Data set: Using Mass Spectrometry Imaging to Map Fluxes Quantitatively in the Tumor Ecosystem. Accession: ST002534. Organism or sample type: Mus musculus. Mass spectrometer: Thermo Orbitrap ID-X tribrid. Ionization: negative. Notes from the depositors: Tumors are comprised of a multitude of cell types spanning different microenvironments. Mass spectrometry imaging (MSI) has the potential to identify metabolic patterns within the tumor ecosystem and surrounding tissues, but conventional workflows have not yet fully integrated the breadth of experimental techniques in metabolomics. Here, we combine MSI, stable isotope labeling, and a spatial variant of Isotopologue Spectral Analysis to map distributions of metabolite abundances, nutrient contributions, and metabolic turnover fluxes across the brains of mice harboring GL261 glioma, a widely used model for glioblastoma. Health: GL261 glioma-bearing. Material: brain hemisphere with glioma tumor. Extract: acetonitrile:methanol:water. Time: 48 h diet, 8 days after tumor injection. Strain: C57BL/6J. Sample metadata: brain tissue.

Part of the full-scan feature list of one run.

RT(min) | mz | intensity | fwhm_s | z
1.77 | 90.019 | 2.1e4 | 19 | -
1.77 | 480.311 | 1.3e4 | 13 | 1
1.77 | 114.934 | 7.8e3 | 21 | -
1.77 | 524.281 | 5.9e3 | 15 | 1
1.77 | 500.278 | 5.1e3 | 13 | 1
1.77 | 118.927 | 5.1e3 | 13 | -
1.77 | 96.970 | 2.4e3 | 26 | -
1.77 | 68.996 | 2.4e3 | 21 | -
1.77 | 99.009 | 1.8e3 | 17 | -
1.80 | 121.029 | 3.0e4 | 7 | -
1.80 | 237.125 | 2.6e4 | 11 | -
1.80 | 556.327 | 1.9e4 | 15 | -
1.80 | 114.936 | 8.0e3 | 17 | -
1.80 | 559.336 | 7.9e3 | 9 | -
1.80 | 452.280 | 5.6e3 | 9 | -
1.80 | 145.014 | 4.2e3 | 13 | -
1.80 | 455.289 | 3.5e3 | 7 | -
1.80 | 87.004 | 3.3e3 | 24 | -
1.80 | 436.282 | 2.8e3 | 9 | -
1.80 | 568.366 | 2.2e3 | 7 | -
1.80 | 585.354 | 2.2e3 | 19 | -
1.80 | 103.004 | 2.2e3 | 11 | -
1.83 | 89.015 | 1.7e4 | 6 | 1
1.83 | 94.039 | 1.4e4 | 17 | -
1.83 | 147.066 | 1.2e4 | 9 | -
1.83 | 129.056 | 1.1e4 | 7 | -
1.83 | 469.102 | 7.9e3 | 7 | -
1.83 | 128.035 | 7.5e3 | 15 | -
1.83 | 122.044 | 7.4e3 | 6 | -
1.83 | 123.902 | 7.1e3 | 19 | -
1.83 | 145.050 | 6.3e3 | 6 | -
1.83 | 175.025 | 5.4e3 | 9 | -
1.83 | 270.813 | 4.7e3 | 17 | -
1.83 | 183.066 | 4.2e3 | 6 | -
1.83 | 123.045 | 4.1e3 | 6 | -
1.83 | 131.034 | 3.8e3 | 6 | -
1.83 | 171.066 | 3.6e3 | 15 | -
1.83 | 178.051 | 3.6e3 | 9 | -
1.83 | 159.066 | 3.5e3 | 15 | -
1.83 | 116.934 | 3.2e3 | 11 | -
1.83 | 125.900 | 2.9e3 | 5 | -
1.83 | 157.050 | 2.7e3 | 11 | -
1.83 | 142.014 | 2.3e3 | 32 | -
1.83 | 125.899 | 2.2e3 | 22 | -
1.83 | 175.061 | 2.1e3 | 7 | -
1.83 | 154.087 | 2.0e3 | 9 | -
1.83 | 149.046 | 1.9e3 | 13 | -
1.83 | 96.009 | 1.9e3 | 26 | -
1.83 | 150.056 | 1.8e3 | 7 | -
1.86 | 125.036 | 2.1e4 | 9 | -
1.86 | 164.002 | 2.0e4 | 7 | -
1.86 | 187.109 | 2.0e4 | 7 | -
1.86 | 117.056 | 1.5e4 | 7 | -
1.86 | 134.036 | 1.5e4 | 11 | -
1.86 | 469.744 | 1.5e4 | 5 | -
1.86 | 75.009 | 1.3e4 | 7 | -
1.86 | 101.999 | 1.2e4 | 7 | -
1.86 | 101.943 | 1.2e4 | 7 | -
1.86 | 193.061 | 1.2e4 | 7 | -
1.86 | 221.030 | 1.2e4 | 9 | -
1.86 | 90.026 | 1.0e4 | 7 | -
1.86 | 191.020 | 1.0e4 | 9 | -
1.86 | 159.030 | 9.8e3 | 5 | -
1.86 | 772.937 | 9.7e3 | 5 | -
1.86 | 72.993 | 8.2e3 | 11 | -
1.86 | 141.019 | 8.2e3 | 7 | -
1.86 | 137.035 | 8.0e3 | 5 | -
1.86 | 101.942 | 7.8e3 | 5 | -
1.86 | 101.998 | 7.5e3 | 5 | -
1.86 | 187.098 | 7.1e3 | 5 | -
1.86 | 173.082 | 6.5e3 | 5 | -
1.86 | 102.055 | 6.1e3 | 7 | -
1.86 | 189.113 | 6.0e3 | 5 | -
1.86 | 133.051 | 5.7e3 | 11 | -
1.86 | 102.054 | 4.8e3 | 9 | -
1.86 | 98.025 | 4.0e3 | 11 | -
1.86 | 199.170 | 3.9e3 | 7 | -
1.86 | 99.020 | 3.6e3 | 13 | -
1.86 | 97.029 | 3.4e3 | 7 | -
1.86 | 203.092 | 3.3e3 | 13 | -
1.86 | 138.020 | 2.9e3 | 30 | -
1.86 | 142.051 | 2.7e3 | 7 | -
1.86 | 143.071 | 2.3e3 | 13 | -
1.86 | 157.087 | 2.3e3 | 9 | -
1.89 | 168.024 | 1.6e4 | 7 | -
1.89 | 117.019 | 1.3e4 | 7 | -
1.89 | 161.009 | 1.1e4 | 7 | -
1.89 | 250.073 | 8.4e3 | 5 | -
1.89 | 189.004 | 7.7e3 | 11 | -
1.89 | 256.237 | 6.4e3 | 9 | -
1.89 | 130.051 | 6.2e3 | 7 | -
1.89 | 140.986 | 5.2e3 | 9 | -
1.89 | 135.068 | 4.1e3 | 7 | -
1.89 | 135.030 | 3.5e3 | 13 | -
1.89 | 74.024 | 3.0e3 | 9 | -
1.89 | 177.040 | 2.6e3 | 7 | -
1.89 | 379.245 | 2.2e3 | 5 | -
1.92 | 181.051 | 7.7e3 | 9 | -
1.92 | 194.906 | 5.9e3 | 20 | -
1.92 | 146.082 | 3.6e3 | 7 | -
1.95 | 281.100 | 1.0e4 | 9 | -
1.95 | 167.021 | 6.0e3 | 9 | -
1.98 | 88.041 | 3.3e4 | 13 | -
1.98 | 189.049 | 1.3e4 | 7 | -
1.98 | 105.047 | 5.2e3 | 13 | -
1.98 | 186.045 | 3.7e3 | 9 | -
1.98 | 188.052 | 3.1e3 | 9 | -
1.98 | 235.953 | 3.0e3 | 16 | -
1.98 | 319.131 | 2.5e3 | 11 | -
1.98 | 322.078 | 2.1e3 | 9 | -
2.01 | 218.099 | 6.5e3 | 9 | -
2.01 | 107.053 | 5.8e3 | 11 | -
2.01 | 484.261 | 2.4e3 | 20 | -
2.01 | 309.114 | 2.2e3 | 18 | -
2.04 | 173.496 | 1.1e4 | 20 | -
2.04 | 336.898 | 2.7e3 | 18 | -
2.07 | 92.027 | 6.4e3 | 20 | -
2.07 | 92.056 | 5.6e3 | 20 | -
2.07 | 92.012 | 5.3e3 | 20 | -
2.07 | 258.921 | 3.3e3 | 20 | -
2.10 | 190.059 | 1.6e4 | 18 | -
2.10 | 186.046 | 7.9e3 | 11 | -
2.10 | 227.032 | 7.0e3 | 18 | -
2.10 | 78.967 | 3.7e3 | 23 | -
2.10 | 790.533 | 3.2e3 | 11 | -
2.10 | 89.030 | 1.8e3 | 20 | -
2.13 | 187.042 | 2.7e4 | 16 | -
2.13 | 188.045 | 2.6e4 | 16 | -
2.13 | 111.020 | 2.4e4 | 5 | -
2.13 | 191.062 | 1.7e4 | 16 | -
2.13 | 173.494 | 1.1e4 | 16 | -
2.13 | 92.028 | 7.1e3 | 12 | -
2.13 | 188.052 | 6.2e3 | 9 | -
2.13 | 187.049 | 4.6e3 | 16 | -
2.13 | 92.042 | 4.2e3 | 20 | -
2.13 | 92.043 | 4.1e3 | 25 | -
2.13 | 118.031 | 3.3e3 | 12 | -
2.13 | 89.029 | 3.2e3 | 14 | -
2.13 | 196.008 | 3.1e3 | 16 | -
2.13 | 272.983 | 2.8e3 | 18 | -
2.13 | 90.025 | 2.2e3 | 29 | -
2.13 | 89.033 | 1.9e3 | 11 | -
2.13 | 89.018 | 1.8e3 | 14 | -
2.16 | 189.049 | 3.1e4 | 12 | -
2.16 | 181.050 | 2.4e4 | 7 | -
2.16 | 273.986 | 1.8e4 | 14 | -
2.16 | 114.030 | 1.8e4 | 11 | -
2.16 | 115.033 | 1.2e4 | 11 | -
2.16 | 113.027 | 1.2e4 | 9 | -
2.16 | 112.023 | 1.0e4 | 9 | -
2.16 | 92.040 | 1.0e4 | 11 | -
2.16 | 92.038 | 9.1e3 | 25 | -
2.16 | 74.024 | 8.7e3 | 9 | -
2.16 | 92.040 | 7.9e3 | 16 | -
2.16 | 92.039 | 7.5e3 | 12 | -
2.16 | 93.035 | 7.3e3 | 12 | -
2.16 | 270.975 | 6.0e3 | 16 | -
2.16 | 92.013 | 5.7e3 | 16 | -
2.16 | 92.055 | 5.6e3 | 5 | -
2.16 | 190.048 | 5.4e3 | 18 | -
2.16 | 92.041 | 4.4e3 | 14 | -
2.16 | 195.066 | 3.6e3 | 11 | -
2.16 | 91.770 | 3.5e3 | 12 | -
2.16 | 91.980 | 3.0e3 | 14 | -
2.16 | 92.061 | 2.3e3 | 20 | -
2.16 | 92.045 | 2.2e3 | 20 | -
2.19 | 227.033 | 8.9e3 | 14 | -
2.19 | 154.947 | 7.0e3 | 16 | -
2.19 | 482.257 | 5.2e3 | 11 | -
2.19 | 89.020 | 3.2e3 | 14 | -
2.19 | 271.980 | 2.4e3 | 7 | -
2.19 | 236.106 | 2.0e3 | 18 | -
2.19 | 178.018 | 1.8e3 | 9 | -
2.22 | 135.045 | 7.7e3 | 9 | -
2.22 | 224.023 | 5.5e3 | 16 | -
2.22 | 74.991 | 5.4e3 | 16 | -
2.22 | 92.039 | 4.7e3 | 23 | -
2.22 | 163.040 | 3.9e3 | 11 | -
2.22 | 291.997 | 3.6e3 | 14 | -
2.22 | 89.016 | 3.4e3 | 14 | -
2.22 | 92.046 | 3.3e3 | 14 | -
2.22 | 272.990 | 3.3e3 | 16 | -
2.22 | 225.026 | 2.3e3 | 22 | -
2.25 | 134.047 | 2.4e4 | 13 | -
2.25 | 166.054 | 1.8e4 | 5 | -
2.25 | 226.029 | 2.5e3 | 20 | -
2.25 | 167.035 | 2.4e3 | 13 | -
2.25 | 794.559 | 2.3e3 | 19 | -
2.28 | 172.958 | 1.0e4 | 14 | -
2.28 | 194.906 | 9.3e3 | 11 | -
2.28 | 75.962 | 7.9e3 | 11 | -
2.28 | 101.024 | 6.5e3 | 18 | -
2.28 | 77.970 | 6.2e3 | 18 | -
2.28 | 93.001 | 6.0e3 | 9 | -
2.28 | 104.043 | 5.3e3 | 13 | -
2.28 | 83.025 | 5.1e3 | 18 | -
2.28 | 191.020 | 4.8e3 | 22 | -
2.28 | 722.691 | 3.5e3 | 18 | 3
2.28 | 132.929 | 2.8e3 | 26 | -
2.31 | 130.931 | 5.7e3 | 44 | -
2.31 | 119.035 | 5.0e3 | 9 | -
2.31 | 157.123 | 3.8e3 | 7 | -
2.31 | 121.029 | 3.1e3 | 18 | -
2.31 | 396.865 | 2.7e3 | 11 | -
2.31 | 132.058 | 1.8e3 | 11 | -
2.34 | 152.001 | 2.8e4 | 11 | 1
2.34 | 137.057 | 3.7e3 | 11 | -
2.34 | 175.025 | 3.0e3 | 9 | -
2.34 | 474.846 | 1.9e3 | 9 | 1
2.34 | 335.903 | 1.8e3 | 11 | -
2.38 | 116.928 | 2.6e4 | 11 | -
2.38 | 91.021 | 1.7e4 | 6 | -
2.38 | 171.024 | 6.3e3 | 11 | -
2.38 | 106.981 | 3.7e3 | 6 | -
2.38 | 396.867 | 2.5e3 | 11 | -
2.38 | 73.029 | 2.5e3 | 38 | -
2.38 | 130.087 | 2.1e3 | 22 | -
2.41 | 166.054 | 3.5e4 | 26 | -
2.41 | 96.977 | 1.7e4 | 11 | -
2.41 | 172.958 | 1.7e4 | 22 | -
2.41 | 83.025 | 1.0e4 | 13 | -
2.41 | 111.009 | 7.0e3 | 10 | -
2.41 | 336.900 | 6.2e3 | 17 | -
2.41 | 258.922 | 5.0e3 | 19 | -
2.41 | 187.025 | 4.9e3 | 11 | -
2.41 | 235.954 | 4.5e3 | 17 | -
2.41 | 403.945 | 4.0e3 | 11 | -
2.41 | 198.954 | 4.0e3 | 22 | -
2.41 | 325.968 | 3.6e3 | 13 | -
2.41 | 79.030 | 2.9e3 | 11 | -
2.41 | 187.042 | 2.7e3 | 8 | -
2.41 | 189.049 | 2.4e3 | 17 | -
2.44 | 79.957 | 2.1e4 | 8 | -
2.44 | 75.009 | 4.2e3 | 17 | -
2.44 | 101.061 | 3.5e3 | 17 | -
2.44 | 93.019 | 3.2e3 | 11 | -
2.44 | 173.984 | 2.4e3 | 11 | -
2.47 | 129.019 | 3.5e4 | 11 | 1
2.47 | 95.980 | 2.6e4 | 24 | -
2.47 | 107.036 | 1.4e4 | 8 | -
2.47 | 191.020 | 1.3e4 | 11 | -
2.47 | 94.978 | 4.4e3 | 8 | -
2.47 | 102.056 | 3.7e3 | 20 | -
2.47 | 117.929 | 3.1e3 | 19 | -
2.47 | 152.999 | 1.9e3 | 17 | -
2.50 | 106.981 | 1.9e4 | 15 | -
2.50 | 93.001 | 1.8e4 | 13 | -
2.50 | 135.044 | 1.4e4 | 7 | -
2.50 | 92.024 | 1.3e4 | 15 | -
2.50 | 78.967 | 5.1e3 | 15 | -
2.50 | 134.036 | 3.8e3 | 13 | -
2.50 | 179.059 | 3.3e3 | 16 | -
2.50 | 115.040 | 2.1e3 | 17 | -
2.50 | 171.066 | 1.8e3 | 16 | -
2.53 | 92.026 | 1.7e4 | 11 | -
2.53 | 119.035 | 9.8e3 | 17 | -
2.53 | 104.043 | 9.3e3 | 15 | -
2.53 | 151.998 | 5.9e3 | 9 | -
2.53 | 80.965 | 5.8e3 | 18 | -
2.53 | 87.045 | 5.3e3 | 35 | -
2.53 | 153.002 | 4.2e3 | 17 | -
2.53 | 90.019 | 2.4e3 | 18 | -
2.56 | 154.947 | 1.7e4 | 26 | -
2.56 | 71.014 | 5.1e3 | 13 | -
2.56 | 546.226 | 2.5e3 | 12 | -
2.56 | 134.054 | 2.3e3 | 18 | -
2.56 | 116.934 | 1.9e3 | 31 | -
2.56 | 162.982 | 1.9e3 | 16 | -
2.59 | 99.009 | 1.1e4 | 20 | -
2.59 | 87.009 | 6.0e3 | 37 | -
2.59 | 121.041 | 4.2e3 | 20 | -
2.59 | 116.927 | 3.6e3 | 33 | -
2.59 | 541.169 | 3.4e3 | 12 | -
2.59 | 130.087 | 3.3e3 | 25 | -
2.59 | 138.054 | 2.5e3 | 9 | -
2.59 | 159.030 | 2.0e3 | 22 | -
2.62 | 191.020 | 2.3e4 | 9 | -
2.62 | 541.216 | 1.2e4 | 12 | -
2.62 | 101.024 | 1.1e4 | 20 | -
2.62 | 157.123 | 9.0e3 | 22 | 1
2.62 | 537.197 | 7.1e3 | 14 | -
2.62 | 536.199 | 6.7e3 | 12 | -
2.62 | 78.959 | 5.7e3 | 20 | -
2.62 | 199.025 | 5.6e3 | 16 | -
2.62 | 334.103 | 4.4e3 | 14 | 1
2.62 | 91.021 | 3.5e3 | 12 | -
2.62 | 79.030 | 3.5e3 | 11 | -
2.62 | 560.187 | 3.0e3 | 16 | 1
2.62 | 115.040 | 2.7e3 | 33 | -
2.62 | 129.056 | 2.7e3 | 59 | -
2.62 | 134.009 | 2.4e3 | 14 | -
2.62 | 548.197 | 2.1e3 | 9 | -
2.62 | 134.055 | 2.0e3 | 14 | -
2.65 | 92.026 | 3.8e4 | 12 | 1
2.65 | 91.030 | 1.3e4 | 7 | -
2.65 | 83.025 | 1.2e4 | 11 | -
2.65 | 542.214 | 9.9e3 | 14 | -
2.65 | 77.970 | 9.1e3 | 31 | -
2.65 | 542.220 | 9.0e3 | 14 | -
2.65 | 546.233 | 6.3e3 | 11 | 1
2.65 | 88.040 | 5.7e3 | 16 | -
2.65 | 546.192 | 5.0e3 | 12 | 1
2.65 | 293.089 | 4.4e3 | 18 | -
2.65 | 116.035 | 3.4e3 | 18 | -
2.65 | 98.025 | 3.4e3 | 37 | -
2.65 | 359.125 | 3.3e3 | 24 | 1
2.65 | 110.046 | 2.7e3 | 13 | -
2.65 | 161.009 | 2.3e3 | 7 | -
2.65 | 447.047 | 2.3e3 | 14 | -
2.65 | 555.170 | 2.2e3 | 12 | -
2.65 | 199.170 | 2.1e3 | 26 | -
2.65 | 95.025 | 1.9e3 | 61 | -
2.65 | 526.014 | 1.9e3 | 14 | -
2.68 | 312.095 | 3.5e4 | 14 | 1
2.68 | 134.043 | 2.6e4 | 11 | -
2.68 | 539.204 | 2.0e4 | 12 | 1
2.68 | 317.112 | 2.0e4 | 14 | 1
2.68 | 540.212 | 1.8e4 | 11 | -
2.68 | 543.222 | 1.7e4 | 14 | -
2.68 | 326.111 | 1.6e4 | 12 | 1
2.68 | 541.211 | 1.4e4 | 14 | -
2.68 | 534.188 | 1.4e4 | 11 | -
2.68 | 128.035 | 1.3e4 | 22 | -
2.68 | 269.100 | 1.2e4 | 7 | -
2.68 | 270.103 | 1.2e4 | 7 | -
2.68 | 329.086 | 1.2e4 | 12 | 1
2.68 | 537.202 | 1.2e4 | 14 | -
2.68 | 173.496 | 1.1e4 | 11 | -
2.68 | 544.225 | 1.1e4 | 11 | 1
2.68 | 448.041 | 1.0e4 | 20 | 1
2.68 | 331.128 | 9.5e3 | 11 | 1
2.68 | 536.195 | 9.1e3 | 12 | -
2.68 | 288.072 | 8.9e3 | 20 | -
2.68 | 274.117 | 8.1e3 | 9 | -
2.68 | 545.229 | 7.4e3 | 12 | -
2.68 | 134.036 | 6.8e3 | 9 | -
2.68 | 404.035 | 6.2e3 | 16 | -
2.68 | 316.108 | 5.6e3 | 7 | -
2.68 | 155.002 | 5.2e3 | 18 | -
2.68 | 74.991 | 4.5e3 | 26 | -
2.68 | 143.108 | 4.4e3 | 73 | -
2.68 | 275.120 | 4.2e3 | 7 | -
2.68 | 315.105 | 3.7e3 | 11 | -
2.68 | 130.042 | 3.7e3 | 14 | -
2.68 | 302.067 | 3.7e3 | 12 | -
2.68 | 170.997 | 3.5e3 | 13 | -
2.68 | 409.052 | 3.5e3 | 20 | -
2.68 | 134.040 | 3.4e3 | 11 | -
2.68 | 357.090 | 3.2e3 | 14 | -
2.68 | 197.043 | 3.1e3 | 9 | -
2.68 | 320.122 | 3.1e3 | 9 | 1
2.68 | 526.020 | 3.0e3 | 14 | -
2.68 | 307.083 | 3.0e3 | 5 | -
2.68 | 722.347 | 2.8e3 | 18 | -
2.68 | 477.179 | 2.7e3 | 18 | -
2.68 | 131.035 | 2.7e3 | 27 | -
2.68 | 366.015 | 2.7e3 | 9 | -
2.68 | 548.238 | 2.6e3 | 9 | -
2.68 | 551.208 | 2.5e3 | 11 | -
2.68 | 555.164 | 2.5e3 | 12 | -
2.68 | 834.533 | 2.5e3 | 50 | -
2.68 | 454.060 | 2.5e3 | 18 | -
2.68 | 315.023 | 2.4e3 | 16 | -
2.68 | 108.033 | 2.4e3 | 12 | -
2.68 | 96.970 | 2.4e3 | 48 | -
2.68 | 835.537 | 2.4e3 | 20 | -
2.68 | 294.993 | 2.4e3 | 20 | -
2.68 | 141.019 | 2.3e3 | 20 | -
2.68 | 125.900 | 2.0e3 | 24 | -
2.68 | 102.019 | 2.0e3 | 7 | -
2.68 | 325.185 | 1.9e3 | 24 | -
2.68 | 130.051 | 1.7e3 | 22 | -
2.68 | 145.050 | 1.7e3 | 15 | -
2.71 | 75.962 | 1.5e4 | 31 | -
2.71 | 85.030 | 1.5e4 | 26 | -
2.71 | 107.035 | 1.1e4 | 7 | -
2.71 | 135.048 | 1.1e4 | 18 | -
2.71 | 133.051 | 6.9e3 | 14 | -
2.71 | 99.926 | 6.8e3 | 42 | -
2.71 | 448.042 | 6.5e3 | 14 | 1
2.71 | 175.025 | 5.8e3 | 12 | -
2.71 | 159.023 | 5.4e3 | 13 | -
2.71 | 541.175 | 3.6e3 | 18 | -
2.71 | 171.139 | 3.5e3 | 50 | -
2.71 | 99.020 | 3.4e3 | 61 | -
2.71 | 546.186 | 3.2e3 | 12 | -
2.71 | 173.009 | 3.0e3 | 18 | -
2.71 | 145.014 | 2.5e3 | 7 | -
2.71 | 96.009 | 2.1e3 | 24 | -
2.71 | 87.003 | 2.1e3 | 37 | -
2.74 | 131.045 | 1.4e4 | 7 | -
2.74 | 132.049 | 1.3e4 | 11 | -
2.74 | 130.042 | 1.2e4 | 5 | -
2.74 | 111.009 | 1.1e4 | 22 | -
2.74 | 71.014 | 5.9e3 | 14 | -
2.74 | 101.061 | 5.7e3 | 29 | -
2.74 | 158.020 | 5.4e3 | 13 | -
2.74 | 197.040 | 4.7e3 | 14 | -
2.74 | 121.041 | 4.5e3 | 47 | -
2.74 | 161.045 | 4.1e3 | 22 | -
